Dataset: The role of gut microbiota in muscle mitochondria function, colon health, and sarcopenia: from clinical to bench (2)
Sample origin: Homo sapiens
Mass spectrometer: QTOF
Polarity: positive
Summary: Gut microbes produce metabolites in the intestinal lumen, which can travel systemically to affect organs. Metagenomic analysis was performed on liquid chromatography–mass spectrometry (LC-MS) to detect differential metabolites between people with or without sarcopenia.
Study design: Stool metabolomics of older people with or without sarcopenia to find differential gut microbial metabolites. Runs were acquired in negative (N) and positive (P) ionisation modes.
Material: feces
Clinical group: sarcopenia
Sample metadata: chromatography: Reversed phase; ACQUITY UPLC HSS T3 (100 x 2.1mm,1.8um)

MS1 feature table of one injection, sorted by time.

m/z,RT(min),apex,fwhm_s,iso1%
280.263,10.35,7.9e2,3,-
431.352,10.35,5.4e2,3,-
436.342,10.35,6.7e2,3,-
475.341,10.38,2.9e2,4,-
427.284,10.40,1.3e3,3,24
425.341,10.40,5.0e2,5,-
426.273,10.40,3.7e2,2,-
557.380,10.40,3.6e2,5,-
499.339,10.40,3.3e2,10,-
463.342,10.40,2.9e2,2,-
569.381,10.40,2.9e2,3,-
600.416,10.42,1.3e3,14,-
538.386,10.44,6.9e2,9,-
601.419,10.45,5.7e2,13,-
617.418,10.46,4.7e2,6,-
599.407,10.47,3.0e2,5,-
746.560,10.49,4.5e2,18,-
297.242,10.50,3.2e2,5,-
557.381,10.51,2.7e2,4,-
533.380,10.52,6.8e2,6,-
493.387,10.52,3.3e2,2,-
561.410,10.52,2.5e2,6,-
441.336,10.54,2.7e2,6,-
357.279,10.54,2.6e2,2,-
702.535,10.56,9.0e2,9,-
559.396,10.56,3.1e2,5,-
659.512,10.57,5.7e2,10,-
521.419,10.57,3.5e2,7,-
331.224,10.59,4.7e2,8,-
403.237,10.59,3.7e2,3,-
703.538,10.59,3.4e2,8,-
277.216,10.59,2.8e2,6,-
205.122,10.59,5.1e2,16,-
663.461,10.59,4.0e2,11,-
309.242,10.60,8.9e2,8,-
423.361,10.62,3.8e2,10,-
716.514,10.64,5.4e2,4,-
468.357,10.64,4.3e2,11,-
619.434,10.64,1.0e3,12,33
617.419,10.64,7.6e2,4,-
790.586,10.65,2.9e2,3,-
672.487,10.67,5.4e2,4,-
228.129,10.67,3.0e2,10,-
575.412,10.68,8.3e2,9,45
628.461,10.68,4.2e2,4,-
89.060,10.69,4.0e2,21,-
531.386,10.69,1.3e3,9,31
484.411,10.69,2.8e2,3,-
158.964,10.69,2.7e2,4,-
602.432,10.71,7.3e2,3,-
195.122,10.72,5.4e2,18,-
283.175,10.72,4.1e2,8,-
539.389,10.74,1.1e3,15,-
400.312,10.74,3.9e2,7,-
560.368,10.74,7.7e2,13,34
151.096,10.74,5.1e2,10,-
279.232,10.74,2.9e2,4,-
312.289,10.76,3.8e2,2,-
239.148,10.77,5.6e2,11,-
349.273,10.78,5.9e2,3,-
377.326,10.78,5.6e2,12,-
314.305,10.78,3.3e2,3,-
389.265,10.79,7.3e2,2,-
350.326,10.80,7.4e2,9,-
355.281,10.80,6.6e2,10,-
594.281,10.83,3.5e2,2,-
660.293,10.83,3.3e2,10,-
256.264,10.84,1.1e3,3,-
679.416,10.84,7.3e2,3,46
163.132,10.84,2.8e2,6,-
521.419,10.85,4.0e2,3,-
551.263,10.85,3.9e2,2,-
561.410,10.85,3.2e2,3,-
435.289,10.89,7.2e2,4,-
362.342,10.89,4.2e2,6,-
615.403,10.89,3.9e2,4,-
340.321,10.89,3.3e2,2,-
181.123,10.89,3.3e2,4,-
617.418,10.90,4.4e2,4,-
616.410,10.91,3.7e2,4,-
619.432,10.93,3.5e2,7,-
548.300,10.94,7.5e2,3,-
425.339,10.94,2.4e2,3,-
279.232,10.95,6.5e2,8,-
311.257,10.95,6.2e2,6,-
333.240,10.96,4.3e2,3,-
429.334,10.96,3.9e2,11,-
659.286,10.98,4.3e2,3,-
637.305,10.99,7.5e2,3,-
444.352,10.99,5.2e2,26,-
660.291,10.99,3.5e2,7,-
663.455,11.00,3.2e2,7,-
618.426,11.01,4.1e2,5,-
521.419,11.01,3.3e2,7,-
477.393,11.02,6.4e2,9,-
573.450,11.02,2.8e2,3,-
597.413,11.03,5.2e2,3,-
533.381,11.03,4.7e2,21,-
722.460,11.03,4.6e2,3,-
613.442,11.03,2.7e2,6,-
599.409,11.04,1.0e3,3,-
435.289,11.04,8.2e2,3,-
517.384,11.04,6.8e2,5,-
615.404,11.04,3.4e2,4,-
548.241,11.04,5.8e2,2,-
549.247,11.04,4.8e2,3,-
353.266,11.04,4.6e2,2,-
535.397,11.04,3.7e2,9,-
483.380,11.04,3.7e2,3,-
513.355,11.04,2.8e2,4,-
549.328,11.06,6.8e2,3,-
485.359,11.06,5.1e2,13,-
616.408,11.06,4.2e2,5,-
158.964,11.06,3.2e2,18,-
469.328,11.06,3.0e2,5,-
527.348,11.07,3.3e2,2,-
561.411,11.08,8.1e2,11,-
559.396,11.08,6.5e2,15,-
455.315,11.08,5.0e2,3,-
499.338,11.08,4.4e2,6,-
539.429,11.08,3.6e2,2,-
513.321,11.10,5.3e2,3,-
535.303,11.10,4.1e2,3,-
589.436,11.10,3.3e2,3,-
673.527,11.10,2.8e2,5,-
615.458,11.10,2.7e2,5,-
459.347,11.11,8.6e2,5,-
423.361,11.11,4.1e2,5,-
663.454,11.11,3.8e2,12,-
633.459,11.11,2.6e2,7,-
709.298,11.12,5.7e2,3,-
295.228,11.12,3.3e2,3,-
774.554,11.12,3.0e2,2,-
347.316,11.13,5.6e2,3,-
270.279,11.13,4.5e2,2,-
730.530,11.13,4.2e2,2,-
722.460,11.13,3.5e2,2,-
731.280,11.13,3.4e2,2,-
447.377,11.13,3.1e2,4,-
349.273,11.13,7.2e2,4,-
550.256,11.13,5.5e2,3,-
435.289,11.13,3.1e2,3,-
551.263,11.14,5.6e2,3,-
589.431,11.14,4.2e2,8,-
428.362,11.14,3.5e2,5,-
429.331,11.14,3.5e2,6,-
672.524,11.15,7.2e2,10,-
686.503,11.15,6.0e2,3,-
629.502,11.16,4.2e2,11,-
419.293,11.16,2.8e2,2,-
642.478,11.17,3.7e2,3,-
848.627,11.17,2.7e2,2,-
441.372,11.18,4.0e2,7,-
89.060,11.18,3.4e2,12,-
628.498,11.18,1.3e3,11,-
501.376,11.18,8.1e2,11,-
297.279,11.20,8.4e2,3,-
804.602,11.20,3.1e2,3,-
497.424,11.21,6.5e2,11,-
461.362,11.21,6.3e2,16,-
585.476,11.21,5.3e2,11,-
478.395,11.21,2.6e2,3,-
364.342,11.22,4.6e2,9,-
195.122,11.22,4.4e2,11,-
760.577,11.22,4.4e2,3,-
409.371,11.22,3.6e2,10,-
536.277,11.23,8.8e2,3,44
608.286,11.23,4.1e2,2,-
239.149,11.23,3.8e2,12,-
545.401,11.25,4.8e2,12,-
151.096,11.25,3.2e2,8,-
326.305,11.26,5.1e2,4,-
87.044,11.27,5.3e2,7,-
495.404,11.27,4.7e2,7,-
716.550,11.27,4.5e2,17,-
575.466,11.27,3.7e2,14,-
453.397,11.28,5.3e2,12,-
517.384,11.29,3.9e2,10,-
413.324,11.30,9.1e2,10,-
130.159,11.33,3.8e2,21,-
335.255,11.34,7.3e2,4,-
281.247,11.34,3.0e2,3,-
313.274,11.35,7.5e2,4,-
203.180,11.36,9.4e2,4,-
207.174,11.36,8.1e2,4,-
147.117,11.36,8.0e2,5,-
149.133,11.36,3.3e2,2,-
109.101,11.37,6.2e2,4,-
369.314,11.37,5.6e2,4,-
123.117,11.37,4.8e2,3,-
466.404,11.37,2.9e2,2,-
185.115,11.40,1.0e3,17,-
591.258,11.42,4.3e2,3,-
130.159,11.44,3.9e2,20,-
592.267,11.47,1.2e3,4,-
411.362,11.48,3.8e2,4,-
658.507,11.48,3.7e2,16,-
529.888,11.52,3.0e2,2,-
417.335,11.53,6.8e2,11,-
279.232,11.53,2.7e2,5,-
165.091,11.54,1.1e3,3,-
469.328,11.54,3.2e2,5,-
425.304,11.55,8.4e2,6,-
447.287,11.56,7.4e2,5,-
326.305,11.56,4.0e2,4,-
439.318,11.56,3.0e2,4,-
512.415,11.58,3.3e2,10,-
457.341,11.58,3.6e2,3,-
415.320,11.59,1.1e3,15,28
455.315,11.60,1.1e3,8,28
418.342,11.60,5.2e2,6,-
87.044,11.61,3.1e2,4,-
600.468,11.61,2.4e2,2,-
107.967,11.62,3.0e2,6,-
227.126,11.62,1.2e3,4,-
399.308,11.63,2.6e2,3,-
423.362,11.65,1.0e3,4,39
663.454,11.65,4.2e2,39,-
441.372,11.65,3.5e2,2,-
556.443,11.67,2.6e2,5,-
395.313,11.67,9.0e2,4,-
561.410,11.69,3.7e2,20,-
457.349,11.71,5.0e2,24,-
613.443,11.71,4.9e2,14,-
589.441,11.71,3.5e2,5,-
531.387,11.71,3.3e2,4,-
577.481,11.71,3.1e2,3,-
617.473,11.72,4.1e2,14,-
501.370,11.72,3.7e2,5,-
399.308,11.72,3.6e2,4,-
469.329,11.74,1.2e3,5,33
429.335,11.76,9.1e2,4,-
512.415,11.77,2.7e2,7,-
459.346,11.78,4.6e2,5,-
479.372,11.78,3.3e2,3,-
529.889,11.78,2.9e2,18,-
452.393,11.78,2.3e2,3,-
483.345,11.81,6.2e2,7,-
593.275,11.82,6.7e2,3,-
595.431,11.82,3.9e2,20,-
425.378,11.82,3.5e2,4,-
615.459,11.83,6.0e2,7,-
413.323,11.83,2.4e2,3,-
556.441,11.88,2.3e2,3,-
468.388,11.89,2.4e2,4,-
438.379,11.91,3.3e2,13,-
429.335,11.96,1.0e3,9,28
535.269,12.02,9.2e2,3,-
570.915,12.03,7.2e2,4,-
101.071,12.04,4.1e2,2,-
547.902,12.05,3.5e2,2,-
501.374,12.06,3.0e2,5,-
80.948,12.07,1.0e3,2,-
229.142,12.07,4.8e2,4,-
327.227,12.07,3.3e2,2,-
130.159,12.07,5.9e2,11,-
158.964,12.07,3.6e2,35,-
244.954,12.08,7.2e2,2,-
184.889,12.08,6.5e2,2,-
360.959,12.12,1.0e3,2,-
278.954,12.12,7.0e2,2,-
82.998,12.13,1.1e3,2,-
282.014,12.14,1.2e3,2,-
480.979,12.14,1.1e3,2,-
126.022,12.14,4.4e2,2,-
342.960,12.14,3.6e2,10,-
556.965,12.15,1.1e3,3,-
457.284,12.15,6.9e2,4,-
812.933,12.16,5.7e2,3,-
512.930,12.16,4.5e2,5,-
576.934,12.16,4.3e2,3,-
200.023,12.16,3.6e2,6,-
736.945,12.16,3.4e2,2,-
315.007,12.17,1.2e3,4,-
418.946,12.17,9.5e2,3,-
888.918,12.17,4.4e2,2,-
187.064,12.17,7.3e2,13,-
590.914,12.17,6.8e2,4,-
102.969,12.17,5.7e2,10,-
434.921,12.17,4.7e2,4,-
345.053,12.17,3.9e2,4,-
175.028,12.18,6.7e2,9,-
199.001,12.18,6.7e2,6,-
514.928,12.18,4.0e2,5,-
592.911,12.18,3.8e2,2,-
532.927,12.18,3.0e2,5,-
333.017,12.18,2.9e2,2,-
748.901,12.18,2.7e2,2,-
578.958,12.19,8.2e2,9,-
315.964,12.19,7.6e2,4,-
354.941,12.19,7.3e2,8,-
374.938,12.19,6.2e2,12,-
292.911,12.19,4.1e2,3,-
100.957,12.19,3.5e2,6,-
294.906,12.19,2.4e2,2,-
356.940,12.21,6.7e2,9,-
456.941,12.21,3.9e2,10,-
381.297,12.25,4.9e2,11,-
502.973,12.25,3.3e2,7,-
344.984,12.27,5.5e2,10,-
216.950,12.27,3.0e2,7,-
104.993,12.31,1.2e3,10,-
272.937,12.34,3.8e2,4,-
94.041,12.38,4.5e2,118,-
130.159,12.38,3.0e2,15,-
74.932,12.40,6.2e2,5,-
115.957,12.40,6.0e2,2,-
80.948,12.40,4.1e2,10,-
89.060,12.41,5.8e2,18,-
107.070,12.42,5.6e2,20,-
205.143,12.42,4.0e2,11,-
70.992,12.42,2.5e2,3,-
87.044,12.44,9.6e2,14,-
193.973,12.44,2.7e2,9,-
163.133,12.45,1.3e3,19,-
177.948,12.46,3.4e2,4,-
100.076,12.47,3.8e2,18,-
102.969,12.48,3.9e2,12,-
262.981,12.50,4.9e2,7,-
86.061,12.50,3.4e2,17,-
338.967,12.51,4.4e2,7,-
107.967,12.61,4.0e2,18,-
272.937,12.61,3.3e2,10,-
115.957,12.62,3.3e2,2,-
175.028,12.64,4.0e2,12,-
159.992,12.64,3.9e2,19,-
218.974,12.75,4.4e2,22,-
100.077,12.75,3.6e2,11,-
142.938,12.80,5.3e2,22,-
218.925,12.85,3.2e2,7,-
81.938,12.90,3.1e2,15,-
74.932,12.94,3.6e2,2,-
194.963,12.95,3.8e2,25,-
116.437,12.99,4.9e2,27,-
90.936,13.02,4.4e2,29,-
78.023,13.02,3.9e2,6,-
126.999,13.03,2.7e2,6,-
234.890,13.04,3.5e2,22,-
144.982,13.05,8.8e2,41,-
108.451,13.05,2.6e2,3,-
218.925,13.06,4.6e2,48,-
104.959,13.08,3.0e2,9,-
160.949,13.09,3.4e2,5,-
100.076,13.10,3.2e2,12,-
61.527,13.10,4.0e2,6,-
81.938,13.14,4.0e2,10,-
86.061,13.15,3.4e2,9,-
85.943,13.16,3.2e2,10,-
100.974,13.20,2.7e2,2,-
124.965,13.22,5.5e2,66,-
86.061,13.25,2.8e2,6,-
131.974,13.25,2.7e2,5,-
61.527,13.28,3.5e2,16,-
193.973,13.29,2.7e2,3,-
205.987,13.30,3.3e2,4,-
71.930,13.31,2.8e2,5,-
100.077,13.33,3.5e2,6,-
170.982,13.36,3.1e2,5,-
160.949,13.37,3.1e2,3,-
159.032,13.42,2.5e2,4,-
170.982,13.43,2.7e2,2,-
85.944,13.44,3.2e2,17,-
113.951,13.44,2.6e2,5,-
350.901,13.48,2.6e2,7,-
104.958,13.50,3.6e2,4,-
148.976,13.50,2.5e2,6,-
90.948,13.51,3.0e2,6,-
234.890,13.54,3.4e2,19,-
71.930,13.55,3.4e2,4,-
159.033,13.56,3.0e2,8,-
118.910,13.57,2.8e2,8,-
61.527,13.58,3.2e2,10,-
101.008,13.59,4.3e2,3,-
158.019,13.61,3.6e2,35,-
240.987,13.61,3.1e2,10,-
250.012,13.62,3.1e2,6,-
99.925,13.63,4.0e2,39,-
183.953,13.64,3.2e2,9,-
100.974,13.66,4.0e2,10,-
245.891,13.68,2.8e2,5,-
191.971,13.69,2.7e2,8,-
126.999,13.71,4.0e2,38,-
538.879,13.71,2.8e2,6,-
170.982,13.73,3.2e2,17,-
183.953,13.74,2.8e2,5,-
55.935,13.74,2.7e2,12,-
234.890,13.74,3.0e2,4,-
129.956,13.78,2.5e2,2,-
54.987,13.79,3.4e2,6,-
175.965,13.80,2.9e2,5,-
131.974,13.81,3.9e2,34,-
184.044,13.81,3.1e2,4,-
90.948,13.85,2.4e2,6,-
84.000,13.86,2.9e2,11,-
234.018,13.86,2.6e2,5,-
130.966,13.87,3.7e2,61,-
80.948,13.90,2.6e2,3,-
74.060,13.92,3.3e2,4,-
